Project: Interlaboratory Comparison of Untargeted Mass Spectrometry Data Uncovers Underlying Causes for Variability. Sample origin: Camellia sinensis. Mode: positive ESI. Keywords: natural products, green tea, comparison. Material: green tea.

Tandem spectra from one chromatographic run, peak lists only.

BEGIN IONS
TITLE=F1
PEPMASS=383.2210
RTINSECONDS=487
343.133 15
327.142 51
325.337 10
325.323 12
324.325 100
324.201 11
267.122 28
261.065 10
261.042 15
105.071 20
END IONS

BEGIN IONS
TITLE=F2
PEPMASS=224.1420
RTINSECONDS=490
166.057 12
165.056 100
122.070 4
121.065 32
101.950 11
100.115 5
99.968 4
93.071 35
79.055 13
58.065 5
END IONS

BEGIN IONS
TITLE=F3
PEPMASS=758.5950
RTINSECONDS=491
185.078 6
184.074 100
END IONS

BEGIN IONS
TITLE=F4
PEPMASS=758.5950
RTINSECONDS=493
185.077 6
184.074 100
END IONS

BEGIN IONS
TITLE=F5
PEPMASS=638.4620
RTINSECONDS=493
601.266 21
185.075 7
184.074 100
133.092 2
89.059 2
END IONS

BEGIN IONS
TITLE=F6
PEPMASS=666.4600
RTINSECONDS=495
185.077 7
184.074 100
END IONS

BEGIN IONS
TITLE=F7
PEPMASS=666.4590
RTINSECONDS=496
185.077 6
184.074 100
END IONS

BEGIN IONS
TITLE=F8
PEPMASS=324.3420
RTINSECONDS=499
310.311 24
308.206 20
307.252 45
285.153 28
285.098 100
284.298 66
282.311 22
282.223 25
81.069 29
67.054 20
END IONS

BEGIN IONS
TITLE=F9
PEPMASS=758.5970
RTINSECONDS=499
185.076 5
184.074 100
END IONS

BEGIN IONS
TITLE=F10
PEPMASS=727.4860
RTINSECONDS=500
727.563 1
727.460 100
727.382 1
END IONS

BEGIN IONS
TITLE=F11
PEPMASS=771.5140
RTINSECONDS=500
756.557 16
755.592 16
631.553 14
611.467 26
609.450 16
593.455 19
303.050 18
195.005 25
184.075 100
133.084 15
END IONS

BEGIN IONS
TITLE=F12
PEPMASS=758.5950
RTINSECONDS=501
185.078 8
184.074 100
END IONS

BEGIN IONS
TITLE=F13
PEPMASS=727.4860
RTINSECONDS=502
689.344 100
552.503 40
184.074 64
133.087 45
END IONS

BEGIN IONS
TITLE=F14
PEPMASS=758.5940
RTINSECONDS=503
185.076 6
184.074 100
END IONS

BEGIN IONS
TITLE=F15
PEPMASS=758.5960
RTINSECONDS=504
719.337 3
185.077 7
184.074 100
END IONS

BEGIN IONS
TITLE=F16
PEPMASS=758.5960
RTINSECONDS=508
719.338 6
185.077 7
184.074 100
END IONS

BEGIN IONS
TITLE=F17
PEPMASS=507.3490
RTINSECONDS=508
489.256 18
427.143 26
426.142 100
425.150 57
424.145 72
415.219 23
371.162 26
313.275 31
195.003 72
176.991 21
END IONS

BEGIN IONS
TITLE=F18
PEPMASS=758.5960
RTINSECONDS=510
719.333 8
371.163 2
185.077 7
184.074 100
END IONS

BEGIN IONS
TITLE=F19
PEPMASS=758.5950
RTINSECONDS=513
720.336 3
719.334 8
371.160 3
185.076 7
184.074 100
END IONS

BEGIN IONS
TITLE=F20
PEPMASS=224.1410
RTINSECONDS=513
166.059 11
165.056 100
122.069 4
121.066 27
119.050 4
100.111 3
94.076 3
93.070 33
91.055 3
79.056 7
END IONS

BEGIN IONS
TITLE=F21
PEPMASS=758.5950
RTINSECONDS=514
720.336 3
719.334 7
371.162 3
185.078 5
184.074 100
END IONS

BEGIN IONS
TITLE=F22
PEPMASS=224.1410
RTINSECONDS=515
166.059 11
165.054 100
139.081 3
121.066 31
119.044 4
101.951 5
99.970 4
93.069 24
79.054 7
58.064 4
END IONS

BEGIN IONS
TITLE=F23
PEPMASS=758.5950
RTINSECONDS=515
720.343 3
719.336 5
185.077 6
184.074 100
END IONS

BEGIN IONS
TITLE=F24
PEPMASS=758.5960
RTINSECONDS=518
719.334 4
185.077 6
184.074 100
END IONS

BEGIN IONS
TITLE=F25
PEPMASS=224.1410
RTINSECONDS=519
166.059 7
165.055 100
137.963 3
121.065 31
119.051 5
100.113 2
93.070 30
91.054 6
79.056 6
60.082 4
END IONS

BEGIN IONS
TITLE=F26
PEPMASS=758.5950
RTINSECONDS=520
719.330 4
185.077 6
184.074 100
END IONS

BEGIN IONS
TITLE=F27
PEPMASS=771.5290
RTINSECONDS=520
754.491 2
753.487 3
611.461 11
610.452 44
609.450 100
592.454 2
591.433 7
195.003 5
184.083 3
184.072 5
END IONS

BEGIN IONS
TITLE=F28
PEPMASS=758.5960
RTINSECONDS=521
719.335 4
185.078 6
184.074 100
END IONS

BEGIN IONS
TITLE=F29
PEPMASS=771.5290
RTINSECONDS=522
753.489 3
736.491 4
717.475 2
611.459 11
610.455 45
609.452 100
591.447 3
195.000 5
184.083 2
184.073 8
END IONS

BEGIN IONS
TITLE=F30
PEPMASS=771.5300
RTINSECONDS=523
753.500 6
611.458 10
610.453 44
609.451 100
591.439 5
517.402 4
425.215 7
371.161 4
195.002 4
184.072 9
END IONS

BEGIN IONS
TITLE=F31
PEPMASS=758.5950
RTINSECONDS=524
719.334 2
185.077 6
184.074 100
END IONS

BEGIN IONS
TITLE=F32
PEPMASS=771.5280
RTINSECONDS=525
611.462 11
610.454 43
609.450 100
591.436 5
426.216 8
425.216 60
372.164 11
371.161 30
195.003 9
184.074 16
END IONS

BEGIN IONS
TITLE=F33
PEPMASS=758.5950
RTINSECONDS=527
185.076 6
184.074 100
END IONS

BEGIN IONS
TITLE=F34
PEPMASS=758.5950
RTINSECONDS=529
185.077 5
184.074 100
END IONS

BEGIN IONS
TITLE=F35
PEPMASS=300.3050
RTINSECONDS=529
284.266 19
283.262 100
282.280 35
240.230 11
212.239 32
123.117 18
109.104 13
107.085 11
91.054 16
62.060 90
END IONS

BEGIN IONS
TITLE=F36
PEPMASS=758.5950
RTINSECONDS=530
185.076 7
184.074 100
END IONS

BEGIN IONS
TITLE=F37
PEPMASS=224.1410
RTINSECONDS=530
166.057 6
165.055 100
122.066 4
121.065 33
100.112 7
93.070 33
91.054 6
79.055 10
60.081 4
57.076 3
END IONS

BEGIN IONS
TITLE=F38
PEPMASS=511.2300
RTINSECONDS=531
475.280 11
371.163 11
340.295 33
339.290 100
155.010 9
END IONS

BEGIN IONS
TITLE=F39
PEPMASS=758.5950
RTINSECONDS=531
185.078 5
184.074 100
END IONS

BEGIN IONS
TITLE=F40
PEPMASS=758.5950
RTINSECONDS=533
185.076 6
184.074 100
END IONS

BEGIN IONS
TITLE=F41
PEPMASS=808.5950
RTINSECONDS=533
794.526 10
791.560 12
790.559 37
773.546 7
772.545 16
690.470 14
651.439 11
650.439 17
185.077 6
184.073 100
END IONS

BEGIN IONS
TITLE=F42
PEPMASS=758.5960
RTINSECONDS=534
185.075 6
184.074 100
END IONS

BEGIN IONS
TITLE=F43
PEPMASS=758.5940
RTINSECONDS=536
185.077 6
184.074 100
END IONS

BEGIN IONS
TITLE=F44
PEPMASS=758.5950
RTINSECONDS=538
185.076 6
184.074 100
END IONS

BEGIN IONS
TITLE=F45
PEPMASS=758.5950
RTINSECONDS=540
185.077 6
184.074 100
END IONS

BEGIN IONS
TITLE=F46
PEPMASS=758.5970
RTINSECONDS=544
185.077 6
184.074 100
END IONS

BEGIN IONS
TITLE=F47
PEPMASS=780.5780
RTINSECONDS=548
723.479 2
722.477 4
721.476 14
598.484 2
597.484 5
441.293 2
365.195 3
185.077 4
184.074 100
END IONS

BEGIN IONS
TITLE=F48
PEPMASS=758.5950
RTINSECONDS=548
185.077 6
184.074 100
END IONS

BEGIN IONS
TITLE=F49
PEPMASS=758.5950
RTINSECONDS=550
185.077 6
184.074 100
END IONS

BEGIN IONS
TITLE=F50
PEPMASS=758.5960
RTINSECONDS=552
185.077 6
184.074 100
END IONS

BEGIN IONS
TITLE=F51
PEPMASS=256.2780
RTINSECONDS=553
240.271 30
175.054 19
123.030 22
116.109 18
102.094 25
100.080 29
96.081 15
88.077 100
83.052 26
58.066 40
END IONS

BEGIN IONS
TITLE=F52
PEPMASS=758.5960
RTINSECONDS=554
185.077 6
184.074 100
END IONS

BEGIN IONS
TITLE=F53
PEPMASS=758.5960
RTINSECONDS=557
185.077 6
184.074 100
END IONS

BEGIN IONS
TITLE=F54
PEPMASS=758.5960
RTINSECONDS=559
185.077 5
184.074 100
END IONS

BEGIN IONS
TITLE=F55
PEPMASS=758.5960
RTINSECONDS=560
185.077 6
184.074 100
END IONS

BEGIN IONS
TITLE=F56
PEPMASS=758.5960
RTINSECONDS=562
185.077 6
184.075 100
END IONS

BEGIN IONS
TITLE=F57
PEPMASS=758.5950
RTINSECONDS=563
185.078 6
184.074 100
END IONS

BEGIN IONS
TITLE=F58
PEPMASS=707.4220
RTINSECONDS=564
707.485 5
707.398 100
706.512 1
END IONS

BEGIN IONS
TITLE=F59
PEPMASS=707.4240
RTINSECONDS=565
707.482 4
707.398 100
707.325 1
END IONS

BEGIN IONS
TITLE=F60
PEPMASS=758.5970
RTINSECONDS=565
185.077 6
184.074 100
END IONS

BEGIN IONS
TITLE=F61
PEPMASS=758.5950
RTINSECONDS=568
185.077 6
184.074 100
END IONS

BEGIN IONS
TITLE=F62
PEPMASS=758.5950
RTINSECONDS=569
185.077 6
184.074 100
END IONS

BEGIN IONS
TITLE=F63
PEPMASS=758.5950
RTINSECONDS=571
185.076 6
184.074 100
END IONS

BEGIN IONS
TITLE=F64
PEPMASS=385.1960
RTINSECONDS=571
369.398 32
344.139 43
325.325 65
324.325 100
297.272 39
282.282 31
277.068 35
247.240 51
135.114 42
105.072 89
END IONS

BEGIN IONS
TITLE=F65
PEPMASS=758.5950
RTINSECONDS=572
185.077 6
184.074 100
END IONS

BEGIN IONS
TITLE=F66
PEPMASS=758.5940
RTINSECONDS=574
185.077 7
184.074 100
END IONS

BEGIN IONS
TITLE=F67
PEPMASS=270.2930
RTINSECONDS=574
159.157 13
158.154 100
71.086 18
57.070 4
END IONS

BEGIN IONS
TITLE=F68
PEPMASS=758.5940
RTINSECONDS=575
185.077 5
184.074 100
END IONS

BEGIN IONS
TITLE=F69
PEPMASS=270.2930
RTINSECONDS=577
240.239 13
232.177 5
230.137 6
228.235 11
201.053 8
159.157 9
158.155 100
147.118 6
71.087 22
57.070 10
END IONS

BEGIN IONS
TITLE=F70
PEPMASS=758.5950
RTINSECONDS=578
185.077 7
184.074 100
END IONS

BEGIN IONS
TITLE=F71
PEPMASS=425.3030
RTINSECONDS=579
387.180 9
386.182 23
385.177 100
366.199 7
365.192 28
315.120 5
301.139 6
281.135 6
END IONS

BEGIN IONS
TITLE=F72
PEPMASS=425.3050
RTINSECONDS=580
386.180 19
385.178 100
365.192 29
END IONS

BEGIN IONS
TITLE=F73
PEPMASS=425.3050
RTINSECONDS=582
387.178 8
386.182 25
385.179 100
366.210 3
366.189 3
365.194 32
343.133 3
315.120 7
301.141 6
281.137 6
END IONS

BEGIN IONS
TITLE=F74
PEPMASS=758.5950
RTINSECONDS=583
185.077 7
184.073 100
END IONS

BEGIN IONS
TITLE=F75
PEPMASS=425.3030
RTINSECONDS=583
387.177 10
386.182 20
385.179 100
366.193 6
365.193 29
343.131 4
324.324 3
315.120 5
301.140 7
281.139 4
END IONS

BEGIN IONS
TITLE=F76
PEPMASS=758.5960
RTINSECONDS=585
185.078 6
184.074 100
END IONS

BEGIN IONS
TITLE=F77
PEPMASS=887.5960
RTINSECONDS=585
871.554 9
870.556 31
869.555 45
610.273 35
609.269 82
608.264 16
593.265 10
592.261 39
591.259 100
575.265 14
END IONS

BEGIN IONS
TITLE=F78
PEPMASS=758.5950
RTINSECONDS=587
281.051 3
185.077 7
184.074 100
END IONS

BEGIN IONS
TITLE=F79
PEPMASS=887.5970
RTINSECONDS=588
870.560 31
869.557 49
611.275 9
610.273 38
609.269 93
608.258 15
593.266 10
592.262 50
591.260 100
575.265 16
END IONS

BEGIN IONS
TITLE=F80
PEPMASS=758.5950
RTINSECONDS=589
281.050 2
185.077 6
184.074 100
END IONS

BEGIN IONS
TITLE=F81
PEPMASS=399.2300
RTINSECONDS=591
357.147 45
311.294 26
299.159 32
296.295 74
283.263 43
243.072 62
199.075 70
185.080 31
156.138 100
57.071 39
END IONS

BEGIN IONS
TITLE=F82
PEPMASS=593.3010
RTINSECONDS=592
533.255 100
END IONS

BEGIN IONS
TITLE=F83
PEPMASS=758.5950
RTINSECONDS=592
185.077 5
184.074 100
END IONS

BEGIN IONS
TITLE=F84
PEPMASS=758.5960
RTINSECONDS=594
281.051 2
185.077 6
184.074 100
END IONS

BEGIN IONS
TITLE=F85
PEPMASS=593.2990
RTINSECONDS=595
533.255 100
END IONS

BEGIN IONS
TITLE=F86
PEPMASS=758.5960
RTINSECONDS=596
281.052 3
185.077 6
184.074 100
END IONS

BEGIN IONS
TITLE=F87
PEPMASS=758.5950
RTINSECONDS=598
503.107 2
281.052 3
185.077 5
184.074 100
END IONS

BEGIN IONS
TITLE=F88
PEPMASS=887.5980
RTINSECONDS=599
871.557 11
870.559 35
869.555 51
610.273 35
609.270 86
608.260 14
593.266 8
592.263 40
591.260 100
575.266 17
END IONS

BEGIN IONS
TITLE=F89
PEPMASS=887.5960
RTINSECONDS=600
870.557 32
869.554 53
611.273 7
610.272 36
609.271 88
608.265 13
593.265 11
592.262 38
591.259 100
575.267 16
END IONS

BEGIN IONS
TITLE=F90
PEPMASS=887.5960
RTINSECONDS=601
871.563 10
870.555 31
869.557 49
610.274 35
609.270 94
608.262 15
593.266 10
592.262 42
591.260 100
575.264 16
END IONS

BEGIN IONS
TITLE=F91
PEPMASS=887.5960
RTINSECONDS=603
871.563 9
870.558 32
869.557 49
610.273 35
609.270 82
608.262 13
593.265 9
592.264 42
591.260 100
575.266 15
END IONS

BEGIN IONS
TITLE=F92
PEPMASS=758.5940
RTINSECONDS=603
503.107 2
281.051 3
185.076 6
184.074 100
END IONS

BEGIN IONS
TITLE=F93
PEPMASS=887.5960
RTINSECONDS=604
871.560 11
870.559 33
869.557 46
610.272 34
609.271 84
608.262 13
593.263 7
592.264 38
591.260 100
575.267 17
END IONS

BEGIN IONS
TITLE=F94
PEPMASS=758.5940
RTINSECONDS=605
503.104 2
281.052 3
185.078 6
184.074 100
END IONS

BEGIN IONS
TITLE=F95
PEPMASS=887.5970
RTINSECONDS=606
871.564 10
870.559 30
869.557 46
611.278 9
610.273 32
609.270 85
608.262 13
592.262 39
591.260 100
575.266 18
END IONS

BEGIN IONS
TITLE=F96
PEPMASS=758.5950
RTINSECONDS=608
503.109 3
281.051 5
185.077 5
184.074 100
END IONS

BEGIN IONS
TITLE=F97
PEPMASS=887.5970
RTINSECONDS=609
871.564 11
870.562 31
869.559 45
610.276 36
609.272 89
608.264 14
593.266 9
592.263 39
591.261 100
575.265 16
END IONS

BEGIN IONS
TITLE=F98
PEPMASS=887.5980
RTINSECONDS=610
871.564 12
870.562 30
869.559 49
610.276 37
609.272 91
608.263 15
593.267 10
592.264 42
591.261 100
575.268 19
END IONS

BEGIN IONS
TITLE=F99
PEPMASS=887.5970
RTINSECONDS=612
871.563 9
870.558 30
869.557 47
610.274 33
609.270 91
608.261 13
593.266 9
592.262 37
591.259 100
575.266 18
END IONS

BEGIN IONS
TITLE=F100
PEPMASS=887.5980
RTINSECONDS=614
871.561 10
870.561 34
869.556 53
610.273 37
609.271 94
608.264 11
592.263 39
591.260 100
576.266 10
575.266 18
END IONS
